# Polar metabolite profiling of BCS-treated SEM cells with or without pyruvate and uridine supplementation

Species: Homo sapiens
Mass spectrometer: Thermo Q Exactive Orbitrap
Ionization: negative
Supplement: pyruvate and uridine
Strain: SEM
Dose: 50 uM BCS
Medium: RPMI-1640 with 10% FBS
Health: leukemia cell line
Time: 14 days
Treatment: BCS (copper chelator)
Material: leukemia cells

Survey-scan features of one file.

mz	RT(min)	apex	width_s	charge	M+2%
318.933	7.26	2.5e5	9	-	-
502.980	7.26	2.2e5	4	-	-
373.022	7.26	2.0e5	15	-	-
151.026	7.26	1.8e5	10	-	-
316.739	7.26	1.1e5	6	-	-
343.029	7.26	1.0e5	9	1	-
149.046	7.26	7.5e4	12	-	-
507.035	7.26	6.5e4	9	-	-
405.028	7.28	4.4e5	7	1	-
619.040	7.28	6.2e4	4	-	-
187.098	7.28	3.3e5	25	-	-
367.007	7.28	2.9e5	12	-	-
169.016	7.28	2.6e5	57	-	-
269.212	7.28	9.8e4	4	-	-
100.012	7.28	9.1e4	13	-	-
421.002	7.28	7.9e4	6	-	-
298.003	7.28	7.4e4	7	-	-
170.046	7.28	7.3e4	18	-	-
130.087	7.28	6.8e4	18	-	-
253.217	7.28	6.5e4	4	-	-
228.996	7.28	6.4e4	4	-	-
465.069	7.28	5.6e4	7	-	-
402.107	7.28	5.4e4	9	-	-
275.980	7.30	7.7e5	3	-	-
276.987	7.30	7.0e5	3	-	-
380.986	7.30	6.7e5	24	1	11
228.013	7.30	6.1e5	3	-	-
426.938	7.30	5.7e5	3	-	-
408.060	7.30	4.4e5	6	-	-
245.015	7.30	3.6e5	3	-	-
406.993	7.30	3.4e5	9	-	-
321.985	7.30	3.3e5	3	-	-
427.054	7.30	3.2e5	5	-	-
277.994	7.30	3.2e5	4	-	-
426.070	7.30	2.3e5	4	-	-
416.947	7.30	2.2e5	4	-	-
425.003	7.30	2.0e5	6	-	-
625.952	7.30	1.5e5	4	-	-
349.014	7.30	1.2e5	4	-	-
608.976	7.30	1.2e5	3	-	-
143.108	7.31	9.4e5	21	1	-
220.179	7.31	2.8e5	51	-	-
98.025	7.31	1.5e5	62	-	-
191.012	7.31	1.3e5	6	-	-
305.052	7.31	9.2e4	9	-	-
525.045	7.31	8.9e4	12	1	-
423.039	7.31	8.1e4	10	-	-
319.987	7.31	7.9e4	9	-	-
246.042	7.31	7.7e4	6	-	-
281.028	7.31	7.4e4	10	-	-
387.018	7.31	6.5e4	12	-	-
389.819	7.31	6.3e4	9	-	-
191.091	7.31	6.1e4	7	-	-
86.033	7.31	5.9e4	9	-	-
130.051	7.31	5.6e4	7	-	-
164.035	7.31	5.5e4	6	-	-
138.002	7.33	9.8e5	28	-	-
372.971	7.33	2.4e5	46	1	-
213.002	7.33	7.2e4	6	-	-
371.974	7.33	6.9e4	18	-	-
163.077	7.33	6.7e4	7	-	-
117.056	7.33	6.2e4	16	-	-
125.024	7.33	6.1e4	12	-	-
225.150	7.33	5.5e4	5	-	-
372.067	7.33	5.4e4	48	-	-
120.070	7.36	1.0e6	13	-	-
135.945	7.36	1.5e5	51	-	-
153.019	7.36	9.5e4	19	-	-
335.038	7.36	8.1e4	31	-	-
461.074	7.38	7.9e5	15	-	-
265.056	7.38	2.5e5	12	-	-
215.020	7.38	1.8e5	9	-	-
460.078	7.38	1.7e5	19	-	-
183.000	7.38	1.2e5	18	-	-
469.084	7.38	8.4e4	19	1	-
549.025	7.38	6.8e4	32	-	-
287.058	7.38	6.7e4	18	-	-
297.244	7.38	5.8e4	9	-	-
99.045	7.38	5.8e4	12	-	-
198.060	7.38	5.4e4	13	-	-
171.030	7.41	7.6e5	29	1	-
124.023	7.41	3.5e5	62	-	-
229.986	7.41	2.5e5	3	-	-
164.989	7.41	1.9e5	21	-	-
303.035	7.41	1.6e5	21	-	-
197.977	7.41	1.3e5	13	-	-
151.061	7.41	1.1e5	13	-	-
303.045	7.41	7.1e4	13	-	-
127.040	7.41	6.7e4	18	-	-
122.033	7.41	6.2e4	10	-	-
586.993	7.43	2.5e5	3	-	-
350.976	7.43	1.5e5	4	-	-
625.952	7.43	1.2e5	4	-	-
276.987	7.43	1.1e5	3	-	-
398.959	7.43	8.6e4	3	-	-
275.980	7.43	8.2e4	3	-	-
143.108	7.43	9.2e5	13	-	-
123.015	7.43	7.8e5	45	1	-
479.085	7.43	2.2e5	17	-	-
355.052	7.43	1.9e5	12	1	-
379.978	7.43	1.3e5	26	-	-
453.089	7.43	1.1e5	15	1	-
166.015	7.43	1.1e5	51	-	-
185.118	7.43	1.1e5	53	-	-
201.982	7.43	1.0e5	60	-	-
116.080	7.43	7.2e4	21	-	-
155.108	7.43	6.3e4	10	-	-
531.116	7.45	8.9e4	10	1	-
75.009	7.46	9.5e5	62	-	-
127.999	7.46	1.8e5	50	-	-
254.015	7.46	1.5e5	32	-	-
462.078	7.46	1.2e5	18	-	-
219.032	7.46	9.4e4	9	-	-
261.149	7.46	9.3e4	48	-	-
118.030	7.46	6.3e4	38	-	-
476.086	7.48	1.6e5	13	-	-
527.043	7.48	7.1e4	31	-	-
80.965	7.48	8.6e5	45	-	-
106.996	7.48	2.0e5	53	-	-
229.986	7.48	1.8e5	3	-	-
350.976	7.48	1.4e5	3	-	-
249.150	7.48	1.1e5	50	-	-
375.075	7.48	1.0e5	7	-	-
443.013	7.48	6.1e4	21	-	-
112.988	7.51	5.4e5	8	-	-
169.000	7.51	1.4e5	42	-	-
197.995	7.51	1.3e5	26	-	-
185.112	7.51	1.2e5	51	-	-
113.024	7.51	1.1e5	62	-	-
149.046	7.51	9.9e4	23	-	-
207.034	7.51	9.0e4	29	-	-
215.067	7.51	7.8e4	10	-	-
323.043	7.53	6.2e4	14	-	-
229.986	7.53	1.2e6	3	-	-
115.076	7.53	9.2e5	114	-	-
362.993	7.53	8.9e5	3	1	-
274.000	7.53	8.9e5	3	-	-
275.013	7.53	6.4e5	3	1	-
586.993	7.53	5.6e5	5	1	-
260.993	7.53	5.4e5	3	-	-
350.976	7.53	5.0e5	3	-	-
406.044	7.53	4.0e5	27	-	-
122.991	7.53	4.0e5	8	-	-
166.054	7.53	3.9e5	51	-	-
101.061	7.53	3.8e5	138	-	-
426.937	7.53	3.3e5	5	-	-
305.032	7.53	3.2e5	11	1	-
228.013	7.53	3.0e5	3	-	-
276.988	7.53	2.9e5	5	-	-
110.991	7.53	2.9e5	6	-	-
178.992	7.53	2.7e5	8	-	-
458.903	7.53	2.4e5	29	1	-
143.071	7.53	2.4e5	143	-	-
321.985	7.53	2.1e5	3	-	-
625.952	7.53	2.1e5	6	-	-
321.001	7.53	2.0e5	3	-	-
584.977	7.53	2.0e5	5	-	-
416.947	7.53	1.9e5	5	-	-
182.995	7.53	1.9e5	27	-	-
189.091	7.53	1.8e5	12	-	-
148.994	7.53	1.8e5	8	-	-
303.974	7.53	1.8e5	6	-	-
405.048	7.53	1.6e5	23	-	-
398.957	7.53	1.6e5	5	-	-
183.988	7.53	1.5e5	22	-	-
213.186	7.53	1.4e5	62	-	-
424.054	7.53	1.2e5	30	-	-
330.047	7.53	1.2e5	23	-	-
205.160	7.53	1.1e5	44	-	-
118.041	7.53	1.1e5	51	-	-
207.023	7.53	1.1e5	47	-	-
141.092	7.53	1.1e5	25	-	-
93.019	7.53	1.1e5	48	-	-
127.076	7.53	1.0e5	51	-	-
154.087	7.53	9.0e4	11	-	-
155.071	7.53	8.1e4	51	-	-
304.036	7.53	7.7e4	13	-	-
415.009	7.53	7.4e4	5	-	-
382.984	7.53	7.3e4	12	-	-
352.971	7.53	7.0e4	5	-	-
168.984	7.53	6.9e4	15	-	-
248.080	7.53	6.9e4	4	-	-
137.941	7.53	6.7e4	15	-	-
478.089	7.53	6.7e4	18	-	-
464.991	7.53	6.6e4	15	-	-
102.056	7.53	6.5e4	11	-	-
320.043	7.53	6.5e4	10	-	-
460.961	7.53	6.5e4	3	-	-
245.015	7.53	6.2e4	6	-	-
222.982	7.53	6.0e4	3	-	-
167.038	7.53	5.9e4	6	-	-
304.068	7.53	5.8e4	5	-	-
211.134	7.53	5.6e4	21	-	-
463.080	7.53	5.5e4	15	-	-
197.978	7.56	1.3e5	21	-	-
96.009	7.56	7.6e4	44	-	-
425.057	7.58	1.6e5	12	-	-
181.070	7.58	1.4e5	14	-	-
356.999	7.58	1.4e5	32	-	-
291.008	7.58	9.1e4	20	-	-
